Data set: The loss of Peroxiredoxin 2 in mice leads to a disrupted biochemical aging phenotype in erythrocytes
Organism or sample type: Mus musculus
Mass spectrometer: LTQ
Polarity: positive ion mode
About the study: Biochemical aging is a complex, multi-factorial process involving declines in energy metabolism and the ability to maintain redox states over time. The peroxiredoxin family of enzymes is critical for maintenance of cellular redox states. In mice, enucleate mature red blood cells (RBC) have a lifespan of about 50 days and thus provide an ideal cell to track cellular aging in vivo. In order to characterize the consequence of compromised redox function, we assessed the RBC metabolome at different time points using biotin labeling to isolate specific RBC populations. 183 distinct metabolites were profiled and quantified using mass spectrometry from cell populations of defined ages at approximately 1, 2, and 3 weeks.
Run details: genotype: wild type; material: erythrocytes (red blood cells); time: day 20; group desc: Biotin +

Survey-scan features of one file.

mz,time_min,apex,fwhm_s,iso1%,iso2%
825.6,6.25,5.2e4,5,-,-
608.4,6.25,2.5e4,3,62,-
874.5,6.25,2.4e4,3,-,-
869.4,6.25,2.3e4,3,-,-
414.5,6.25,2.2e4,5,-,-
542.3,6.25,2.1e4,4,-,-
447.1,6.25,1.9e4,5,-,-
532.4,6.25,1.4e4,4,-,-
666.3,6.25,1.3e4,7,-,-
510.4,6.25,1.3e4,3,-,-
680.0,6.25,1.2e4,3,-,-
718.3,6.25,1.0e4,5,-,-
670.4,6.25,9.9e3,4,-,-
841.3,6.25,7.9e3,3,-,-
825.0,6.26,4.3e4,3,-,-
332.0,6.26,3.3e4,7,-,-
425.2,6.26,3.1e4,4,-,-
529.2,6.26,3.0e4,3,50,-
484.3,6.26,2.8e4,5,-,-
377.3,6.26,2.5e4,4,-,-
246.1,6.26,2.4e4,4,-,-
671.2,6.26,2.4e4,4,-,-
310.0,6.26,2.3e4,11,-,-
393.1,6.26,2.2e4,8,-,-
531.3,6.26,2.1e4,3,-,-
498.3,6.26,2.0e4,9,-,-
664.4,6.26,1.9e4,3,-,-
672.2,6.26,1.9e4,3,-,-
290.1,6.26,1.9e4,12,-,-
684.2,6.26,1.7e4,3,-,-
915.6,6.26,1.6e4,4,-,-
370.3,6.26,1.6e4,8,-,-
630.1,6.26,1.5e4,3,-,-
443.4,6.26,1.4e4,4,-,-
807.9,6.26,1.3e4,5,-,-
905.1,6.26,1.3e4,3,-,-
366.2,6.26,1.2e4,7,-,-
492.0,6.26,1.1e4,6,-,-
681.2,6.26,9.5e3,5,-,-
769.5,6.26,8.8e3,3,-,-
782.0,6.26,8.1e3,4,-,-
519.3,6.27,4.5e4,4,39,-
824.5,6.27,4.0e4,2,-,-
503.2,6.27,3.6e4,4,-,-
426.3,6.27,3.6e4,13,44,-
834.5,6.27,3.4e4,5,-,-
360.3,6.27,3.3e4,12,-,-
658.2,6.27,2.8e4,3,-,-
659.3,6.27,2.8e4,2,-,-
384.3,6.27,2.7e4,8,-,-
225.1,6.27,2.7e4,20,-,-
888.3,6.27,2.7e4,5,-,-
160.3,6.27,2.5e4,7,-,-
827.4,6.27,2.4e4,6,-,-
424.6,6.27,2.4e4,6,-,-
281.1,6.27,2.3e4,16,-,-
273.1,6.27,2.3e4,13,-,-
463.6,6.27,2.1e4,3,-,-
822.3,6.27,2.0e4,3,-,-
431.4,6.27,1.9e4,9,-,-
774.5,6.27,1.6e4,6,-,-
346.2,6.27,1.6e4,6,-,-
874.0,6.27,1.6e4,4,-,-
586.1,6.27,1.5e4,3,-,-
263.1,6.27,1.5e4,20,-,-
489.2,6.27,1.5e4,10,-,-
473.2,6.27,1.5e4,3,-,-
387.3,6.27,1.4e4,10,-,-
538.0,6.27,1.0e4,3,-,-
540.4,6.27,9.8e3,3,-,-
922.5,6.27,8.3e3,3,-,-
352.4,6.27,7.0e3,3,-,-
705.8,6.27,4.8e4,4,-,-
827.9,6.27,4.2e4,2,-,-
318.7,6.27,3.7e4,5,-,-
742.6,6.27,3.4e4,3,63,-
876.3,6.27,3.3e4,5,-,-
294.2,6.27,3.3e4,5,-,-
280.1,6.27,3.3e4,21,-,-
382.2,6.27,3.3e4,4,-,-
442.4,6.27,2.9e4,4,-,-
332.9,6.27,2.8e4,6,-,-
406.7,6.27,2.6e4,3,-,-
454.0,6.27,2.4e4,9,-,-
311.0,6.27,2.1e4,8,-,-
289.1,6.27,2.1e4,9,-,-
344.1,6.27,2.0e4,8,-,-
438.0,6.27,1.9e4,6,-,-
804.1,6.27,1.8e4,4,-,-
702.1,6.27,1.7e4,3,-,-
305.7,6.27,1.7e4,3,-,-
872.5,6.27,1.6e4,3,-,-
902.1,6.27,1.5e4,4,-,-
495.2,6.27,1.5e4,3,-,-
747.4,6.27,1.5e4,4,-,-
554.3,6.27,1.5e4,5,-,-
502.2,6.27,1.3e4,10,-,-
553.6,6.27,1.2e4,4,-,-
568.6,6.27,1.1e4,3,-,-
802.0,6.27,8.9e3,3,-,-
864.2,6.27,8.5e3,2,-,-
558.4,6.27,8.2e3,4,-,-
329.9,6.28,4.5e4,12,-,-
212.1,6.28,3.8e4,22,-,-
409.3,6.28,2.8e4,9,-,-
836.3,6.28,2.7e4,5,-,-
189.0,6.28,2.5e4,14,-,-
456.2,6.28,2.2e4,7,-,-
400.4,6.28,2.1e4,5,-,-
267.1,6.28,2.1e4,16,-,-
455.2,6.28,2.1e4,4,-,-
451.2,6.28,2.0e4,3,-,-
904.1,6.28,2.0e4,2,-,-
704.6,6.28,2.0e4,7,-,-
404.3,6.28,1.9e4,12,-,-
464.0,6.28,1.8e4,6,46,-
291.1,6.28,1.8e4,14,-,-
427.1,6.28,1.8e4,4,-,-
428.1,6.28,1.5e4,8,-,-
219.0,6.29,2.7e4,16,-,-
257.1,6.29,2.6e4,19,-,-
453.4,6.29,2.1e4,3,-,-
266.0,6.29,1.6e4,11,-,-
461.2,6.29,1.5e4,5,-,-
479.2,6.29,1.1e4,4,-,-
572.8,6.29,6.5e3,3,-,-
856.0,6.29,4.4e4,2,50,-
412.4,6.29,3.9e4,3,-,-
805.4,6.29,2.9e4,3,-,-
809.9,6.29,2.6e4,3,-,-
301.1,6.29,1.9e4,17,-,-
315.1,6.29,1.8e4,10,-,-
536.1,6.29,9.7e3,5,-,-
466.9,6.29,9.6e3,3,-,-
515.4,6.29,8.5e3,4,-,-
410.1,6.30,4.1e4,9,-,-
320.8,6.30,3.1e4,4,-,-
322.6,6.30,2.5e4,3,-,-
319.6,6.30,1.9e4,2,-,-
416.3,6.30,1.8e4,10,-,-
450.8,6.30,1.5e4,2,-,-
590.8,6.30,7.2e3,2,-,-
350.7,6.30,6.7e3,5,-,-
192.0,6.31,3.4e4,23,-,-
326.3,6.31,2.8e4,9,-,-
318.1,6.31,2.2e4,17,-,-
270.2,6.31,2.0e4,13,-,-
284.2,6.31,2.0e4,15,-,-
388.4,6.31,1.9e4,10,-,-
413.4,6.31,1.9e4,6,-,-
328.1,6.31,1.7e4,8,-,-
513.0,6.31,6.6e3,1,-,-
536.8,6.31,6.2e3,4,-,-
402.4,6.31,3.5e4,11,-,-
383.4,6.31,3.5e4,15,-,-
218.1,6.31,3.3e4,16,-,-
272.1,6.31,2.7e4,10,-,-
230.1,6.31,2.6e4,13,-,-
425.5,6.31,2.2e4,5,-,-
274.1,6.31,1.9e4,4,-,-
221.1,6.31,1.9e4,37,-,-
287.1,6.31,1.8e4,22,-,-
292.1,6.31,1.7e4,17,-,-
249.1,6.31,1.4e4,17,-,-
454.9,6.31,1.3e4,3,-,-
357.1,6.31,1.2e4,3,-,-
373.2,6.31,8.6e3,8,-,-
365.3,6.31,8.4e3,8,-,-
114.2,6.32,4.6e4,38,-,-
256.2,6.32,3.3e4,21,-,-
336.2,6.32,3.2e4,3,-,-
340.4,6.32,2.7e4,7,-,-
308.1,6.32,2.6e4,9,-,-
239.1,6.32,2.5e4,14,-,-
347.1,6.32,1.1e4,7,-,-
456.0,6.32,9.5e3,2,-,-
399.3,6.33,3.0e4,10,-,-
286.1,6.33,2.8e4,18,-,-
233.1,6.33,2.3e4,12,-,-
214.1,6.33,2.2e4,18,-,-
222.0,6.33,2.1e4,24,-,-
415.3,6.33,2.1e4,5,-,-
314.1,6.33,1.9e4,19,-,-
252.0,6.33,1.6e4,11,-,-
276.0,6.33,1.5e4,9,-,-
348.0,6.33,1.2e4,9,-,-
342.2,6.33,1.2e4,12,-,-
366.1,6.33,1.1e4,4,-,-
223.1,6.33,5.3e4,30,-,-
397.1,6.33,4.5e4,11,-,-
188.1,6.33,2.8e4,25,-,-
390.4,6.33,2.5e4,8,-,-
288.1,6.33,2.4e4,13,-,-
247.1,6.33,2.2e4,8,-,-
262.0,6.33,2.2e4,10,-,-
242.1,6.33,2.2e4,15,-,-
254.1,6.33,2.1e4,7,-,-
294.0,6.33,2.1e4,9,-,-
366.5,6.33,1.7e4,7,-,-
381.1,6.33,1.1e4,3,-,-
